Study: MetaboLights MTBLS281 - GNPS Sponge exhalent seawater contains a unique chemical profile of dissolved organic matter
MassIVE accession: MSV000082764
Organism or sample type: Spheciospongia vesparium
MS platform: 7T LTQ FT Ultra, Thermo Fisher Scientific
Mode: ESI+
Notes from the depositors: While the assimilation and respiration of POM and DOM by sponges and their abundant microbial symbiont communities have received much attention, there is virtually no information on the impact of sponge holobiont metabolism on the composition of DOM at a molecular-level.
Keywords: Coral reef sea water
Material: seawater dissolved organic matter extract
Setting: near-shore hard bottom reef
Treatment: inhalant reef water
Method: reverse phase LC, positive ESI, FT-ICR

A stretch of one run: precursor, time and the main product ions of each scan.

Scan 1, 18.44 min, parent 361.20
strong (>30%): 343.0989
medium (5-30%): 344.1792 342.1319 329.1471 325.0565 315.2180 301.1029
weak (<5%): 333.1860 317.2027 299.1733 297.0057 287.0655 285.1343 283.2312 281.0305 279.1475 233.0168 201.1201

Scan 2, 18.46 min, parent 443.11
strong (>30%): 425.0243
medium (5-30%): 424.0609 407.1937 397.2359 383.0700 315.1660 297.0689
weak (<5%): 415.1586 399.0253 398.2373 395.1170 389.1063 379.1389 371.0446 361.3021 298.2490 287.2150 253.1354

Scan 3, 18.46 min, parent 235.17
strong (>30%): 217.0957
medium (5-30%): 207.1508 199.0729 193.0762 190.9899 189.0836 178.9931 177.1022 175.0267 161.0461 132.9744
weak (<5%): 220.0566 218.2302 173.0588 164.9317 159.1742 157.1136 120.9726

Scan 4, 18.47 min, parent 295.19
strong (>30%): 277.0930
medium (5-30%): 277.9253 267.1439 259.0803 251.0145 249.1388 235.1493
weak (<5%): 265.3089 247.1776 239.0501 237.0997 233.1129 231.1268 223.1802 212.9663 209.1304 206.9722 167.0456

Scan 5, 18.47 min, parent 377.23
strong (>30%): 359.0156
medium (5-30%): 360.0422 358.1937 341.2071 331.0278 317.0258 313.1078
weak (<5%): 349.2040 345.0998 335.2690 333.1576 332.1190 323.2053 315.1913 299.1248 295.1354 289.1440 275.2033

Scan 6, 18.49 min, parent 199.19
strong (>30%): 181.0217 171.1197 157.1041
medium (5-30%): 181.8668 163.0020 155.9192 155.0085 154.1209 153.0238 142.9362 139.1614 121.1058 98.1025 96.8633 95.9234 95.0919 93.0080 68.9701

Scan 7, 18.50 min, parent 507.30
strong (>30%): 489.1052
medium (5-30%): 490.0098 471.1706 463.0226 462.0697 461.1031 453.2391 447.3015
weak (<5%): 445.0973 444.2838 435.1920 427.2422 426.2167 417.1699 401.3573 383.1160 379.3964 360.2191

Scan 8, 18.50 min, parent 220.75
strong (>30%): 203.0566 202.1007 193.1149 174.9706
medium (5-30%): 206.1568 204.1938 192.1325 178.9716 178.1474 177.0155 176.0853 174.0487 165.0168 163.0968 161.0707 147.1917 137.1176 133.0281

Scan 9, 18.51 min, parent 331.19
strong (>30%): 313.1164
medium (5-30%): 303.1697 295.1960 289.0794 287.0784 285.1089 270.9851 267.2875 202.9890
weak (<5%): 298.9906 272.9491 269.2819 257.1440 253.1482 239.2029 229.2242 225.0525 221.0866

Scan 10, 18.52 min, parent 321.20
strong (>30%): 303.1187
medium (5-30%): 293.1034 285.1394 275.1209 267.1576 260.9898 257.1205
weak (<5%): 304.0839 289.2445 277.0935 259.1324 247.1781 243.1917 233.1462 229.1696 225.1625 215.1301 163.1480

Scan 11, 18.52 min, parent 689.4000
strong (>30%): 671.1470 653.1691
medium (5-30%): 680.7766 671.9976 661.4440 657.0902 645.0817 634.9351 631.3672 630.4125 629.3126 625.0400 610.9375 581.0303 561.2585 529.2561 492.4969 329.2357

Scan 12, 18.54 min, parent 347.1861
strong (>30%): 329.1361 265.0380
medium (5-30%): 330.1290 311.1101 303.1849 301.1339 287.2654 283.1028 209.1009
weak (<5%): 328.1532 319.2046 305.1665 291.1223 273.1815 259.1863 247.0963 233.1065 220.1709

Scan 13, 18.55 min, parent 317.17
strong (>30%): 299.0909
medium (5-30%): 285.1016 281.2418 271.1431 257.0771 255.0313 253.1329 243.1594
weak (<5%): 300.2125 289.1260 275.1063 273.0536 259.1718 239.2113 229.2543 217.0387 203.1665 199.0863

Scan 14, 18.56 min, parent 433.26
strong (>30%): 415.0591
medium (5-30%): 418.1554 397.2124 389.2308 387.0802 305.2223
weak (<5%): 415.9931 405.2946 402.1140 398.2258 391.1504 390.1095 379.2090 373.1358 371.2695 369.1375 341.1502 306.0929

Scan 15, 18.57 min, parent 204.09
strong (>30%): 186.0015 167.9163 125.9876
medium (5-30%): 176.0715 162.0708 138.1047
weak (<5%): 189.1639 187.1854 175.1376 171.9357 163.1363 158.1543 144.0542 127.0663 83.9269

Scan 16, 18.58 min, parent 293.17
strong (>30%): 275.0765
medium (5-30%): 265.2226 257.0703 247.0453 233.1101 219.0799
weak (<5%): 276.0924 274.1642 261.1982 251.1136 249.1635 237.0755 231.0971 229.2511 220.1778 211.1852 199.0723 179.1486

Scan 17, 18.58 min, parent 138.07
strong (>30%): 121.0451 120.0403 109.8621 96.8969 95.8637
medium (5-30%): 123.0496 94.9971 81.9008 69.9927 69.0201
weak (<5%): 93.9611

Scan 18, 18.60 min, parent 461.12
strong (>30%): 443.1356 442.2018
medium (5-30%): 425.0148 424.1976 417.1696 416.0535 415.1126 414.2033 407.2714 397.3474 315.1851
weak (<5%): 444.1646 432.0231 401.1618 399.1616 379.0512 334.3306 297.1422

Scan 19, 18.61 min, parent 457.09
strong (>30%): 439.1461 438.3329
medium (5-30%): 440.3260 428.9857 421.2208 413.1700 412.1219 411.0545 393.2038 330.0249 329.1858 311.1102 283.1116
weak (<5%): 420.3728 403.0881 395.1753 301.1697 205.0603

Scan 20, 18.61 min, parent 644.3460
strong (>30%): 627.2110 626.0853 599.3582 580.3402 562.1792 301.1560
medium (5-30%): 612.2003 609.2224 608.5738 607.9548 600.3621 590.0223 583.2743 582.4387 566.2654 471.1902 333.2845 257.2359

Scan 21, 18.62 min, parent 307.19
strong (>30%): 289.0977
medium (5-30%): 290.1507 288.1524 279.0084 271.0686 261.1343 247.1354 245.1923
weak (<5%): 275.0171 272.0945 265.0012 263.1998 251.1668 243.1342 233.1485 231.0645 219.1559 201.2349

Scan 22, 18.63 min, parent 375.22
strong (>30%): 357.1662
medium (5-30%): 358.1654 356.2269 339.0982 331.1457 329.1902 313.1271 311.1598 248.1227
weak (<5%): 347.1771 343.1456 328.0777 315.3229 303.2816 301.1683 297.1429 295.1451 173.1570

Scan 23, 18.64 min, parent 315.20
strong (>30%): 297.0581
medium (5-30%): 287.1019 279.1212 273.1913 271.1260 269.1863 259.2506 255.3128 251.1520 241.0116 217.0523 213.1471 201.0949 133.1398
weak (<5%): 283.1375 237.2300 195.0410 159.0716

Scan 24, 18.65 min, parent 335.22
strong (>30%): 317.0929
medium (5-30%): 299.1152 291.1302 289.0593 275.2053 271.0271
weak (<5%): 318.1310 307.1487 293.0371 290.1934 287.1205 281.1384 279.2216 261.0873 257.0715 253.0408 233.1702 190.8518

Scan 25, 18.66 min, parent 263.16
strong (>30%): 245.0508
medium (5-30%): 235.0557 221.0820 216.9601 203.1299
weak (<5%): 248.1102 242.2909 230.9592 227.1471 219.1804 207.0388 201.2405 199.0459 189.1051 185.0823 179.1620 177.1586 175.1238

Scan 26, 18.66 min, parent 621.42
strong (>30%): 621.4128 603.0922
medium (5-30%): 603.9508 585.0746 447.2943
weak (<5%): 611.3536 604.5717 585.8981 578.3449 577.4177 575.9202 564.5910 563.3915 545.3263 539.3422 494.2735 493.2747 390.4281

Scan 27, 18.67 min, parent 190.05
strong (>30%): 172.1342 148.9131
medium (5-30%): 173.0085 162.9506 162.0460 160.9681 159.0580 148.1120 146.9521 143.9006 133.9530 126.0032
weak (<5%): 129.1565 120.8682 120.0906 119.1409 108.0146 57.0341

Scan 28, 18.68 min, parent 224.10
strong (>30%): 177.8994
medium (5-30%): 206.0343 205.1405 182.9263 176.9766 164.9884
weak (<5%): 207.1364 196.1379 191.9980 181.9043 180.9930 179.0819 164.1073 160.9505

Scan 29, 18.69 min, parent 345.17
strong (>30%): 327.0882
medium (5-30%): 317.1087 313.0902 309.0863 299.2312 285.0551 281.0651
weak (<5%): 327.9992 318.1889 315.0618 301.1054 287.1230 283.0285 271.1185 267.0387 257.0956 217.1318 203.2128

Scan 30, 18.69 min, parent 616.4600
strong (>30%): 599.1831 598.2192
medium (5-30%): 597.6133 581.1631 580.1461 573.2403 570.7541 563.2695 554.9910 554.0695 553.1494 489.2739 468.0901 425.0385 349.0931 325.3882 290.8850
weak (<5%): 570.1102

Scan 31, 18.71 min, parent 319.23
strong (>30%): 301.0961
medium (5-30%): 283.1888 273.1108 255.1364 223.1276
weak (<5%): 277.1169 275.1427 265.2105 261.2801 259.1103 257.2195 245.2098 240.9570 225.1489 197.1223 189.1657 183.1052 135.0559

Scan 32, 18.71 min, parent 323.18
strong (>30%): 305.0988
medium (5-30%): 306.1280 295.1682 286.9918 277.1187 263.1182 259.1642
weak (<5%): 291.0350 281.1773 279.1797 278.1854 261.2264 249.2045 245.2801 243.1029 219.1945 207.0576 106.8671

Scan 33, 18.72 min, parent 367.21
strong (>30%): 352.2182 349.0408
medium (5-30%): 353.1987 350.1872 348.1369 338.0062 337.1382 335.1404 331.1418 324.0991 323.2141 321.0701 307.1910 303.1853
weak (<5%): 351.1890 322.1663 313.0823 285.1008

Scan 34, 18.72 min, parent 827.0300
strong (>30%): 808.4666 791.1486
medium (5-30%): 809.3973 799.2944 790.4191 787.3973 781.0196 768.4855 767.9169 765.5728 761.2374 758.9084 640.9240 559.2997 523.2996 499.0164 397.3273 363.3661

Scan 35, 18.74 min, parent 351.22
strong (>30%): 333.1057
medium (5-30%): 315.1016 305.0409 291.1545 287.1318
weak (<5%): 334.1935 332.3740 319.1566 307.0193 297.0502 293.1433 289.0712 279.2138 273.2079 263.2183 251.0329 245.0195 231.1996

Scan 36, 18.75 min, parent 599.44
strong (>30%): 581.1208 563.1628
medium (5-30%): 582.1320 569.1388 564.2255 554.3365 553.1193 545.1899 541.0922 538.5662 537.2923 519.2655 509.1124 472.3701 453.8767 453.0075 365.3535 289.0428

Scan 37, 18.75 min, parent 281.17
strong (>30%): 263.0228
medium (5-30%): 263.9510 253.1145 245.1301 239.1305 237.1962 235.1915 221.0764
weak (<5%): 225.0871 223.0921 219.2226 217.1360 209.1779 207.1092 193.0491 188.9515 183.1331 181.1897

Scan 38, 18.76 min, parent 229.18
strong (>30%): 211.0627
medium (5-30%): 201.0078 187.0800 185.0281 183.2197 169.1772
weak (<5%): 212.1324 208.1117 193.2393 187.9879 184.0760 173.0635 171.0925 170.1328 151.0123 147.1151 129.0332 125.9143

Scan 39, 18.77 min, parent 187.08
strong (>30%): 169.0394 158.9754 145.8508 145.0405 141.0320 130.9917
medium (5-30%): 170.1314 144.0978 143.0586 130.0668 129.0377 128.0070 126.8601 124.8882 114.9172 104.9141 91.0661 87.9235

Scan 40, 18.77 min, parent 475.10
strong (>30%): 457.1048 456.2411
medium (5-30%): 458.1861 439.1664 438.1709 431.1725 430.2150 429.1639 421.2236 415.1093 346.9843 329.1587
weak (<5%): 428.3213 417.3217 412.3075 411.1058 393.2737 375.3982

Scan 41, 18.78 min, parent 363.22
strong (>30%): 345.0931
medium (5-30%): 345.9346 344.2250 327.1821 319.1058 317.1246 301.2016 299.1633
weak (<5%): 335.1452 331.0029 318.1123 309.3058 304.9226 303.1797 289.1987 283.1081 281.1882 225.0269

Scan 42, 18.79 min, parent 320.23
strong (>30%): 302.1777 284.1967
medium (5-30%): 303.1326 266.1479 256.1642 242.1712 226.0874 224.0915 198.1312
weak (<5%): 274.0926 210.2076 199.9887 196.1145 184.0763 183.0434 174.0320 158.0298 134.9359

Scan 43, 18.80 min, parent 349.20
strong (>30%): 331.1381
medium (5-30%): 332.0465 317.1046 313.0501 303.1150 289.1839
weak (<5%): 330.2988 321.0835 305.2072 295.0769 287.1213 285.2653 275.1679 273.0392 271.1549 259.2278 247.2332 220.9537

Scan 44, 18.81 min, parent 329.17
strong (>30%): 311.0766
medium (5-30%): 301.1142 293.1486 285.1557 283.0874 273.0868 269.1214 267.1070 265.0597 255.0620
weak (<5%): 275.3049 271.0919 270.0592 251.2773 241.2340 237.2102 229.2210 225.2287

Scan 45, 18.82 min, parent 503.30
strong (>30%): 485.1523
medium (5-30%): 475.0164 467.1168 457.0854 439.2679 387.1781 375.2310 329.2654
weak (<5%): 485.9763 458.9591 449.1518 443.0718 442.2894 441.1086 403.2647 376.1724 357.2592 327.3539

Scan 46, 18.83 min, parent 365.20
strong (>30%): 347.0710
medium (5-30%): 348.1286 346.2015 337.2375 329.2078 323.1818 319.1654 305.1233 301.2025
weak (<5%): 322.1954 321.1236 318.6536 307.0583 287.0500 285.2475 283.2637 275.1785 265.1852

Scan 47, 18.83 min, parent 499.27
strong (>30%): 481.1949
medium (5-30%): 471.1035 463.3186 462.8144 455.1999 437.3103 371.2710
weak (<5%): 482.2384 480.1709 467.0302 464.1309 453.3616 445.1013 439.1680 425.2464 413.3256 402.1443 297.1638

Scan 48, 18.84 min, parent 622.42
strong (>30%): 605.0876 604.0516 586.4078
medium (5-30%): 613.2828 590.2383 587.2552 579.2248 578.3784 575.9789 569.2756 568.7627 564.6161 563.3014 541.3725 496.1328 495.1788 483.2895 440.8940

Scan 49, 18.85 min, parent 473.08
strong (>30%): 455.1743 454.2003
medium (5-30%): 437.1398 436.2309 431.3025 429.1780 427.2021 409.2279 367.2028 346.1126 345.3256
weak (<5%): 456.2192 428.2453 413.3815 411.2931 327.0940 309.2151 275.2148

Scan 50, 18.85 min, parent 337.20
strong (>30%): 319.1013 301.1658
medium (5-30%): 320.1000 291.1866 283.1368 277.1503 273.2038 263.0135 221.0563
weak (<5%): 309.2517 293.1176 275.0374 255.1699 215.0495 209.1052 197.0382 191.0787 151.0269

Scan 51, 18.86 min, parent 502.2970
strong (>30%): 485.1333 484.1660
medium (5-30%): 469.9852 467.1856 466.2044 459.2954 458.3365 457.0708 456.3082 441.3038 439.2347 438.3579 421.3090 414.1173 375.1875 329.2415 300.9642 231.1038

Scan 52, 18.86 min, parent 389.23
strong (>30%): 371.1161
medium (5-30%): 353.1763 347.3081 343.1598 329.0404 327.1063 325.3506
weak (<5%): 372.2055 357.0788 344.1469 335.1773 315.2942 309.0674 301.1656 265.2908 262.0689 261.1102 223.1568

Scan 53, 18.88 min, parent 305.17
strong (>30%): 287.0277
medium (5-30%): 286.2243 269.1450 261.0860 259.0418 247.2226 245.1386 162.9839
weak (<5%): 288.0923 277.0988 272.9596 263.1266 249.1665 243.2515 241.0869 227.0618 223.2093 201.1972

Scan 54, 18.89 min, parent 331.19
strong (>30%): 313.1379
medium (5-30%): 331.1884 303.0904 295.0273 285.0900 271.1558 267.1086 257.1286
weak (<5%): 314.2628 299.1931 285.9606 275.0965 273.1385 272.2526 253.1166 243.0596 230.8994 187.1970

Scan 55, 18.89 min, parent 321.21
strong (>30%): 303.0789
medium (5-30%): 285.1475 276.9621 275.0792 260.9771 247.0853
weak (<5%): 304.0653 293.1385 291.3140 267.0351 259.1141 257.0636 245.1376 243.0363 239.0686 223.2261 217.2253 215.1974

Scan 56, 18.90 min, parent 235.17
strong (>30%): 217.0412 193.1728 179.1132
medium (5-30%): 207.0821 204.9923 199.1483 191.1196 189.1378 175.1793 161.1495 147.0311 133.0798 123.1159
weak (<5%): 218.1313 164.9502 159.1229 156.9977 151.0154

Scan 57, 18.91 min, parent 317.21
strong (>30%): 299.1125
medium (5-30%): 289.1641 281.1731 273.3051 271.1668 257.1093 253.2845 215.1910
weak (<5%): 275.2205 259.1832 255.1167 247.1265 243.1109 225.2567 203.1303 188.9564 171.1033 161.0461

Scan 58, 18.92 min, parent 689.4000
strong (>30%): 671.1314
medium (5-30%): 672.1932 667.6125 656.9850 653.0733 646.0390 645.1926 635.7186 634.9915 627.5456 599.1958 590.9705 583.2411 566.0283 532.8812 400.3486 325.2913
weak (<5%): 653.6797

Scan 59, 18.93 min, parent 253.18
strong (>30%): 235.0424
medium (5-30%): 225.0530 217.0815 211.2135 207.1307
weak (<5%): 236.0917 220.9506 209.1564 197.2435 195.0236 193.0902 189.0519 179.0885 169.1413 165.1323 147.0937 137.1144 123.9572

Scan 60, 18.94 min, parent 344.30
strong (>30%): 241.2053 240.2555
medium (5-30%): 327.0341 326.1616
weak (<5%): 317.2941 316.1331 309.1044 308.1979 301.9400 300.9405 300.0796 298.9333 298.0297 286.1037 284.2160 273.1635 271.1801 258.0217

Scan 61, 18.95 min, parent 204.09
strong (>30%): 185.9385 167.9202 125.9043
medium (5-30%): 176.0835 144.1046 137.9027
weak (<5%): 189.1662 187.0185 172.0878 162.8510 162.0518 161.0772 160.1480 158.0083 146.9716 142.0091 130.1436 83.9679

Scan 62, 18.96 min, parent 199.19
strong (>30%): 180.9898 171.0485 157.1171
medium (5-30%): 153.0780 142.9895 139.0841 135.9338 112.1137 111.1035 108.0387 107.0011 97.9744 96.9262 83.9244 83.0021 80.9583 73.8900 68.9857

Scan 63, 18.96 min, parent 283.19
strong (>30%): 265.1340
medium (5-30%): 255.2173 247.0228 241.0297 237.0915 227.0793
weak (<5%): 266.1238 251.1062 239.0232 223.1381 220.9977 219.1248 213.1766 211.1331 200.9534 198.9068 197.1105 171.1140

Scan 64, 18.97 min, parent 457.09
strong (>30%): 439.1502 438.2060 329.0760
medium (5-30%): 421.2488 420.0802 413.2396 412.2648 411.1152 403.2212 397.1588 395.2794 393.0103 330.2472 311.2063 293.2068 285.2464 283.2647
weak (<5%): 265.0879

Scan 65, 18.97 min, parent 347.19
strong (>30%): 329.0820
medium (5-30%): 311.2123 303.1217 301.1230 287.0949 283.1910
weak (<5%): 328.1783 319.0964 305.0945 302.0129 293.2616 291.3156 289.2284 285.3031 273.2164 271.0405 269.1492 161.1377

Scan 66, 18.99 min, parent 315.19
strong (>30%): 297.1105 269.1552 241.0447
medium (5-30%): 297.9259 287.0177 279.1557 257.1579 255.1098 251.2662
weak (<5%): 283.1702 273.0658 271.1367 237.2157 227.0693 213.0639 188.1718 187.1285 171.0538

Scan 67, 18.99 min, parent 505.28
strong (>30%): 487.1062 469.1639
medium (5-30%): 488.1166 473.0566 460.1634 459.2607 451.0362 445.2419 443.0885 442.1256 441.1236 377.2663 337.0476
weak (<5%): 461.3425 446.7680 439.0903 358.9977 261.2892

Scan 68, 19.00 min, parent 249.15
strong (>30%): 231.0671
medium (5-30%): 221.0581 213.1076 203.1346 189.1279
weak (<5%): 232.0185 228.9465 217.1471 207.0202 205.1023 204.1835 193.0112 191.0413 187.1349 175.1536 173.2241 160.9101 152.9706

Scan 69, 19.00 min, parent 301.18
strong (>30%): 283.0296
medium (5-30%): 273.1279 265.0452 259.2009 255.1362 241.0446 237.1921
weak (<5%): 284.1402 282.3060 257.2104 245.0986 243.2319 239.0920 227.0771 223.0100 200.9551 190.9272 157.0096

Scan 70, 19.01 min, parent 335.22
strong (>30%): 317.1425
medium (5-30%): 318.0103 307.0472 299.2451 289.1586 275.1119 271.2047
weak (<5%): 303.1738 293.1279 291.2175 277.1010 273.3012 261.0619 257.1465 253.1871 225.1831 207.1089 205.2529

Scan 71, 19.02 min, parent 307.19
strong (>30%): 289.0892
medium (5-30%): 290.1412 275.0914 271.1181 261.0541 247.0709
weak (<5%): 292.1271 288.1953 279.0272 263.0842 251.0057 245.1025 243.0194 233.1485 229.1086 219.2003 205.0691 202.9927

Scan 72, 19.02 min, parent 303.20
strong (>30%): 285.0158
medium (5-30%): 275.1838 267.1274 261.1115 259.1161 257.1157 247.2028 243.1382 239.1524 229.0600
weak (<5%): 286.0712 271.2275 245.1418 231.1866 226.9795 215.1307 211.1243 207.0463

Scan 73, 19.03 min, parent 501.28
strong (>30%): 483.1019
medium (5-30%): 484.3708 473.0542 465.1504 457.2469 455.1465 447.0857 439.2800 437.1452 411.1706 373.1178
weak (<5%): 483.8624 385.1911 356.0701 351.2144 339.3098 307.3060 298.1122

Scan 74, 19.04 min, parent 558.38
strong (>30%): 541.1785 540.2126
medium (5-30%): 539.3533 523.0300 522.1863 513.1932 504.2671 431.2050 171.1087
weak (<5%): 527.1631 526.1741 514.2627 496.1950 494.2997 477.3269 430.2954 345.1339 303.1840
